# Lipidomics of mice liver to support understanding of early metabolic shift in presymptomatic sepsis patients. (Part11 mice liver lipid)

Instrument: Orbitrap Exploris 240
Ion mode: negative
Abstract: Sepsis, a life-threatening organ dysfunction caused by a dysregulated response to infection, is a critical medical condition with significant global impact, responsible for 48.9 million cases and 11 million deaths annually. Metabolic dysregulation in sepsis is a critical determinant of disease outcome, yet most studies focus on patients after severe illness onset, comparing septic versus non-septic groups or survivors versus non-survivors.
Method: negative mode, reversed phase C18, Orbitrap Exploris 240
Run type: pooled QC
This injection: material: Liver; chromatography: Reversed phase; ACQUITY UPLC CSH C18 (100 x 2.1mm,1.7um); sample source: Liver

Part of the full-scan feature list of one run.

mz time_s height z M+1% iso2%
814.059 65 2.7e5 - - -
221.155 65 2.4e5 - - -
450.262 65 2.4e5 - - -
698.222 65 2.2e5 - - -
511.962 66 1.5e6 1 39 83
419.050 66 1.5e6 1 29 19
519.078 66 4.7e5 1 33 35
515.957 66 4.1e5 1 25 -
339.200 66 2.0e5 - - -
571.054 66 3.4e5 1 39 -
549.071 66 2.6e5 - - -
507.024 66 2.3e5 - - -
585.001 66 2.1e5 - - -
544.997 66 2.1e5 - - -
551.983 68 3.7e5 1 39 60
562.012 68 2.8e5 1 29 -
553.118 68 1.7e5 1 45 -
526.293 68 1.7e5 1 36 -
355.028 69 2.6e5 1 22 -
581.044 70 4.0e5 1 45 36
617.934 70 1.8e5 1 52 83
590.346 70 9.2e5 1 34 9
581.958 72 2.4e5 1 34 54
297.047 72 8.5e5 - - -
298.047 72 1.6e5 - - -
593.025 73 2.2e5 1 39 28
607.077 74 9.5e5 1 51 31
626.002 74 2.2e5 1 53 77
502.294 74 1.7e5 1 25 -
489.051 75 1.5e6 1 35 21
507.975 75 2.3e5 1 32 47
283.031 75 1.7e5 - - -
219.845 75 2.8e5 - - -
473.283 77 1.6e5 1 40 -
221.842 77 2.0e5 - - -
634.333 79 1.8e5 - - -
204.974 79 1.8e5 - - -
551.983 80 1.5e6 1 48 58
210.950 80 1.4e6 - - -
463.095 80 1.2e6 1 37 30
562.012 80 1.1e6 - - -
608.318 80 1.1e6 1 31 8
509.100 80 6.6e5 - - -
551.069 80 5.5e5 1 51 27
221.025 80 5.4e5 - - -
587.960 80 5.2e5 1 47 98
417.135 80 5.1e5 1 23 -
299.002 80 4.3e5 - - -
507.061 80 4.1e5 1 32 -
526.090 80 3.7e5 - - -
980.108 80 3.3e5 1 98 -
597.989 80 3.3e5 1 35 80
564.009 80 2.8e5 - - -
523.125 80 2.7e5 1 40 -
563.068 80 2.5e5 - - -
653.082 80 2.2e5 1 48 50
629.047 80 2.2e5 - - -
228.960 80 2.1e5 - - -
656.300 80 2.1e5 1 34 -
591.955 80 2.1e5 3 136 -
207.976 80 1.9e5 - - -
489.092 80 1.7e5 - - -
904.111 80 1.6e5 1 57 -
256.955 81 1.6e6 - - -
521.991 81 1.1e6 1 47 49
670.288 81 1.1e6 1 31 -
532.020 81 8.5e5 1 40 27
493.242 81 6.9e5 1 32 -
738.276 81 6.1e5 1 28 -
298.047 81 5.5e5 - - -
480.309 81 5.2e5 1 25 -
341.049 81 4.1e5 - - -
346.018 81 3.7e5 - - -
530.302 81 3.4e5 1 33 34
676.305 81 3.1e5 1 25 -
1035.663 81 2.7e5 1 75 -
299.027 81 2.6e5 - - -
806.262 81 2.4e5 1 29 -
800.245 81 2.4e5 1 42 -
868.231 81 2.3e5 - - -
593.025 81 2.1e5 1 51 -
423.074 81 2.1e5 - - -
252.997 81 1.7e5 - - -
477.067 81 1.7e5 - - -
557.321 81 1.7e5 - - -
511.962 81 4.5e5 1 31 79
475.071 81 2.9e5 - - -
553.046 81 2.5e5 - - -
581.957 82 1.6e6 1 42 57
591.986 82 8.6e5 1 45 28
571.928 82 7.0e5 - - -
647.990 83 5.6e5 1 46 -
226.007 83 4.9e5 - - -
227.004 83 3.8e5 - - -
299.044 83 3.8e5 - - -
620.094 83 3.3e5 - - -
601.006 83 2.5e5 - - -
573.390 84 1.5e6 1 28 -
582.235 84 6.9e5 1 25 -
593.096 84 6.6e5 1 44 39
